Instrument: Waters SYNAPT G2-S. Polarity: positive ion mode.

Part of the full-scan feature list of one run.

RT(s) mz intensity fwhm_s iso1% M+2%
761 206.129 3.0e2 48 - -
761 691.494 2.9e2 76 - -
764 630.018 8.0e2 28 111 -
764 615.343 8.0e2 23 115 -
764 149.082 5.9e2 23 - -
764 103.076 4.7e2 149 - -
764 628.367 4.7e2 16 84 -
764 664.335 4.5e2 28 - -
764 149.108 4.3e2 180 - -
764 669.660 3.9e2 28 133 -
764 114.894 3.8e2 45 - -
764 347.131 3.8e2 124 - -
769 664.000 1.0e3 36 - -
769 593.690 9.2e2 20 93 -
769 584.341 8.4e2 23 61 -
769 649.325 8.3e2 20 111 -
769 639.973 7.7e2 28 95 -
769 639.374 7.4e2 32 77 -
769 606.331 7.0e2 20 - -
769 629.324 6.8e2 48 - -
769 152.118 6.3e2 137 - -
769 595.678 6.3e2 32 - -
769 787.581 5.2e2 56 - -
769 599.018 4.7e2 25 - -
769 118.065 4.6e2 15 - -
769 229.105 4.6e2 234 - -
769 684.336 3.9e2 20 - -
769 329.193 3.3e2 104 - -
769 172.112 3.3e2 45 - -
769 156.080 3.2e2 152 - -
769 399.248 2.9e2 40 - -
769 165.048 2.6e2 79 - -
773 619.973 1.6e3 23 70 -
773 585.994 1.6e3 20 80 -
773 179.064 1.5e3 242 - -
773 600.669 1.5e3 20 96 -
773 571.319 1.3e3 32 92 -
773 580.671 1.1e3 20 129 -
773 625.297 1.1e3 23 60 -
773 605.628 1.1e3 23 88 -
773 610.621 9.7e2 28 68 -
773 109.076 8.4e2 53 - -
773 634.983 8.4e2 37 96 -
773 614.652 8.2e2 20 95 -
773 644.336 7.7e2 28 - -
773 610.021 7.5e2 20 115 -
773 577.365 6.9e2 20 - -
773 608.367 6.8e2 20 83 -
773 830.412 5.1e2 32 - -
773 601.275 5.0e2 37 - -
773 353.209 4.8e2 124 - -
773 808.396 4.7e2 20 - -
773 153.102 4.0e2 99 - -
776 551.319 1.6e3 45 79 -
776 599.973 1.5e3 20 65 -
776 123.092 1.4e3 68 - -
776 564.343 1.3e3 23 75 -
776 591.318 1.0e3 28 63 -
776 569.667 9.9e2 20 - -
776 579.021 9.6e2 33 73 -
776 554.992 9.5e2 25 58 -
776 540.316 8.1e2 25 108 -
776 549.666 8.1e2 45 113 -
776 595.947 7.6e2 25 121 -
776 780.151 7.6e2 25 - -
776 576.644 7.4e2 20 80 -
776 815.487 6.7e2 20 39 -
776 781.148 6.3e2 20 - -
776 547.291 5.2e2 25 - -
776 629.993 4.1e2 20 - -
776 819.948 4.1e2 15 - -
781 556.643 1.8e3 20 87 -
781 565.994 1.2e3 28 88 -
781 590.624 1.2e3 37 100 -
781 521.968 1.1e3 29 74 -
781 605.301 1.1e3 24 102 -
781 541.968 1.1e3 45 83 -
781 111.092 1.0e3 213 - -
781 771.456 9.5e2 28 75 -
781 779.147 9.4e2 25 - -
781 760.217 8.6e2 28 - -
781 112.896 7.4e2 106 - -
781 779.447 5.9e2 15 - -
781 562.302 5.5e2 25 - -
781 193.132 5.2e2 41 - -
781 838.000 3.7e2 20 - -
784 536.642 1.5e3 25 69 -
784 575.949 1.2e3 24 84 -
784 570.623 1.2e3 32 70 -
784 541.273 1.1e3 25 - -
784 585.298 1.1e3 40 75 -
784 527.294 1.0e3 20 83 -
784 581.273 1.0e3 20 99 -
784 555.948 9.4e2 33 104 -
784 705.920 8.0e2 17 - -
784 534.992 7.8e2 33 - -
784 816.392 7.0e2 24 - -
784 793.470 6.1e2 25 - -
784 274.170 5.7e2 112 - -
784 797.936 5.7e2 24 - -
